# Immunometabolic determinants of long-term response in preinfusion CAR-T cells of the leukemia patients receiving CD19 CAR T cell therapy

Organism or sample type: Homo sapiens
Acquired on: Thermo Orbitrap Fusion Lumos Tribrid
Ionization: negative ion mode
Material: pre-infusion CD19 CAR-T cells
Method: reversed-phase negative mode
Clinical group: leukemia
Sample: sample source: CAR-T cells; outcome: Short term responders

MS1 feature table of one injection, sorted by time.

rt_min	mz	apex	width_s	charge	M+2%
8.16	363.0260	1.4e5	42	-	-
8.16	331.0201	1.3e5	57	-	-
8.16	477.0555	9.9e4	21	-	-
8.16	405.0362	8.5e4	23	-	-
8.16	472.9866	8.1e4	17	-	-
8.16	549.0006	7.9e4	6	-	-
8.16	178.9940	7.7e4	11	-	-
8.16	205.0090	7.2e4	6	-	-
8.17	379.0014	3.8e5	60	-	-
8.17	329.0040	3.5e5	38	-	-
8.17	451.0026	3.5e5	56	-	-
8.17	452.9991	3.4e5	41	-	-
8.17	413.0055	3.3e5	53	-	-
8.17	403.0018	3.2e5	50	-	-
8.17	419.0141	3.2e5	32	-	-
8.17	432.9930	3.2e5	40	-	-
8.17	415.0215	3.1e5	64	-	-
8.17	395.0146	3.0e5	54	-	-
8.17	363.0076	2.9e5	37	-	-
8.17	393.0172	2.8e5	34	-	-
8.17	425.0054	2.8e5	37	-	-
8.17	479.0151	2.7e5	45	-	-
8.17	403.0212	2.6e5	65	-	-
8.17	475.0213	2.6e5	58	-	-
8.17	407.0143	2.6e5	38	-	-
8.17	509.0248	2.5e5	42	-	-
8.17	493.0120	2.5e5	55	-	-
8.17	439.0205	2.5e5	33	-	-
8.17	441.0181	2.4e5	44	-	-
8.17	420.9930	2.3e5	39	-	-
8.17	442.9962	2.1e5	43	-	-
8.17	473.2836	2.0e5	37	-	-
8.17	266.9872	2.0e5	39	-	-
8.17	808.2862	1.8e5	10	-	-
8.17	433.0296	1.8e5	35	-	-
8.17	559.0413	1.4e5	35	-	-
8.17	521.0443	1.4e5	24	-	-
8.17	409.0305	1.3e5	64	-	-
8.17	504.9932	1.3e5	48	-	-
8.17	395.0327	1.3e5	36	-	-
8.17	407.0327	1.2e5	31	-	-
8.17	416.9812	1.1e5	20	-	-
8.17	575.0546	9.2e4	6	-	-
8.17	216.9907	8.3e4	7	-	-
8.17	885.5527	7.5e4	15	-	-
8.17	509.0620	6.4e4	7	-	-
8.17	347.0327	6.2e4	8	-	-
8.18	415.0022	3.6e5	42	-	-
8.18	361.0108	3.5e5	57	-	-
8.18	389.0057	3.3e5	72	-	-
8.18	453.0185	3.2e5	55	-	-
8.18	368.9993	3.1e5	75	-	-
8.18	429.0178	3.0e5	49	-	-
8.18	394.9957	2.9e5	40	-	-
8.18	377.0050	2.9e5	57	-	-
8.18	430.9962	2.6e5	55	-	-
8.18	409.0115	2.5e5	39	-	-
8.18	311.1870	2.1e5	3	-	-
8.18	384.9926	2.1e5	32	-	-
8.18	352.9860	2.0e5	33	-	-
8.18	377.0232	1.7e5	35	-	-
8.18	356.9801	1.7e5	7	-	-
8.18	330.9829	1.5e5	35	-	-
8.18	461.0441	1.4e5	45	-	-
8.18	368.9800	1.2e5	31	-	-
8.18	555.0475	1.0e5	10	-	-
8.18	415.0392	9.9e4	36	-	-
8.18	212.9978	8.6e4	16	-	-
8.19	399.0079	3.7e5	41	-	-
8.19	449.0241	3.4e5	42	-	-
8.19	380.9987	2.9e5	29	-	-
8.19	367.0015	2.7e5	54	-	-
8.19	413.0238	2.5e5	41	-	-
8.19	340.9853	2.4e5	16	-	-
8.19	369.0166	2.3e5	48	-	-
8.19	507.0277	2.0e5	53	-	-
8.19	343.0199	1.9e5	66	-	-
8.19	424.9870	1.7e5	48	-	-
8.19	301.0106	1.6e5	91	-	-
8.19	443.0336	1.5e5	49	-	-
8.19	383.0323	1.2e5	41	-	-
8.19	199.0204	1.1e5	4	-	-
8.19	245.0043	1.0e5	5	-	-
8.19	208.9838	1.0e5	14	-	-
8.19	443.0533	8.8e4	34	-	-
8.19	457.0497	8.2e4	17	-	-
8.19	404.9810	7.7e4	8	-	-
8.19	202.9918	7.7e4	5	-	-
8.19	591.0296	7.5e4	3	-	-
8.20	372.9917	3.7e5	20	-	-
8.20	479.0344	2.3e5	44	-	-
8.20	360.9920	2.3e5	16	-	-
8.20	388.9863	2.0e5	36	-	-
8.20	206.9872	6.3e4	6	-	-
8.21	320.9792	1.3e5	18	-	-
8.23	387.0079	2.7e5	35	-	-
8.23	483.0462	2.2e5	38	-	-
8.23	605.0264	8.8e4	10	-	-
8.24	465.0183	3.8e5	54	-	-
8.24	451.0398	3.2e5	45	-	-
8.24	202.1119	2.9e5	3	-	-
8.24	201.9992	2.1e5	16	-	-
8.24	386.9902	2.1e5	65	-	-
8.24	400.9867	2.0e5	37	-	-
8.24	380.9804	1.1e5	28	-	-
8.24	351.0260	9.9e4	53	-	-
8.25	655.1496	3.9e5	3	1	-
8.25	178.2934	3.5e5	3	-	-
8.25	439.0025	3.2e5	52	-	-
8.25	511.0408	2.0e5	45	-	-
8.25	541.0514	9.0e4	4	-	-
8.25	459.0090	2.5e5	48	-	-
8.25	467.0342	2.1e5	42	-	-
8.25	362.9894	2.0e5	46	-	-
8.25	523.0217	1.9e5	37	-	-
8.25	417.0369	1.5e5	55	-	-
8.25	589.0321	1.4e5	43	-	-
8.25	453.0363	1.3e5	34	-	-
8.25	493.0505	1.2e5	44	-	-
8.25	460.9868	1.1e5	44	-	-
8.26	416.9990	3.0e5	38	-	-
8.26	471.0089	3.0e5	55	-	-
8.26	477.0183	2.6e5	46	-	-
8.26	435.0275	2.3e5	51	-	-
8.26	483.0275	2.1e5	23	-	-
8.26	412.9868	2.0e5	37	-	-
8.26	473.0245	1.9e5	41	-	-
8.26	477.0373	1.5e5	56	-	-
8.26	497.0617	1.1e5	30	-	-
8.26	445.0492	1.1e5	37	-	-
8.26	516.9938	1.0e5	12	-	-
8.26	332.9788	1.0e5	20	-	-
8.26	371.0320	9.5e4	8	-	-
8.26	581.0062	9.0e4	6	-	-
8.26	609.0393	8.5e4	15	-	-
8.26	553.0511	8.0e4	12	-	-
8.26	456.0179	6.9e4	3	-	-
8.27	202.0517	3.2e5	3	-	-
8.27	488.9994	2.4e5	48	-	-
8.27	471.0273	2.1e5	45	-	-
8.27	491.0343	1.9e5	41	-	-
8.27	282.9818	1.8e5	34	-	-
8.27	481.0503	1.5e5	32	-	-
8.27	639.0302	8.6e4	3	-	-
8.28	344.9797	8.9e4	6	-	-
8.28	404.9806	8.0e4	7	-	-
8.29	431.0146	2.9e5	49	-	-
8.29	459.0277	2.2e5	46	-	-
8.29	398.9902	1.7e5	55	-	-
8.29	215.1661	8.5e4	2	-	-
8.29	619.0215	7.2e4	6	-	-
8.30	595.0228	1.1e5	9	-	-
8.30	519.0473	6.5e4	4	-	-
8.31	445.0314	1.8e5	98	-	-
8.31	441.0370	1.4e5	49	-	-
8.31	492.9931	1.3e5	47	-	-
8.31	485.0434	9.5e4	24	-	-
8.32	487.0209	3.8e5	67	-	-
8.32	467.0146	3.6e5	49	-	-
8.32	411.0078	3.5e5	30	-	-
8.32	440.9989	3.3e5	54	-	-
8.32	483.0090	3.1e5	73	-	-
8.32	437.0050	3.1e5	27	-	-
8.32	485.0250	3.0e5	34	-	-
8.32	443.0149	3.0e5	54	-	-
8.32	489.0183	2.9e5	34	-	-
8.32	404.9989	2.8e5	37	-	-
8.32	406.9963	2.7e5	55	-	-
8.32	476.9992	2.6e5	40	-	-
8.32	348.9928	2.5e5	56	-	-
8.32	535.0220	2.3e5	42	-	-
8.32	513.0368	2.2e5	36	-	-
8.32	444.9931	2.2e5	37	-	-
8.32	539.0349	2.1e5	23	-	-
8.32	478.9960	2.1e5	47	-	-
8.32	456.9931	2.0e5	54	-	-
8.32	517.0315	2.0e5	41	-	-
8.32	502.9962	1.9e5	45	-	-
8.32	567.0286	1.9e5	46	-	-
8.32	463.0401	1.7e5	43	-	-
8.32	553.0126	1.6e5	47	-	-
8.32	575.0544	1.5e5	26	-	-
8.32	465.0366	1.5e5	34	-	-
8.32	885.5522	1.2e5	7	-	-
8.32	766.5409	1.2e5	10	-	-
8.32	525.0564	1.1e5	33	-	-
8.32	621.0384	1.1e5	6	-	-
8.32	557.0441	1.1e5	4	-	-
8.32	802.5629	1.0e5	3	-	-
8.32	852.5783	9.9e4	12	-	-
8.32	625.0503	9.8e4	4	-	-
8.32	505.0504	9.7e4	25	-	-
8.32	456.0177	8.8e4	4	-	-
8.32	593.0064	8.4e4	5	-	-
8.33	497.0250	3.0e5	50	-	-
8.33	451.0207	2.9e5	40	-	-
8.33	531.0276	2.5e5	38	-	-
8.33	468.9928	2.1e5	48	-	-
8.33	475.0398	1.5e5	35	-	-
8.33	455.0340	1.4e5	45	-	-
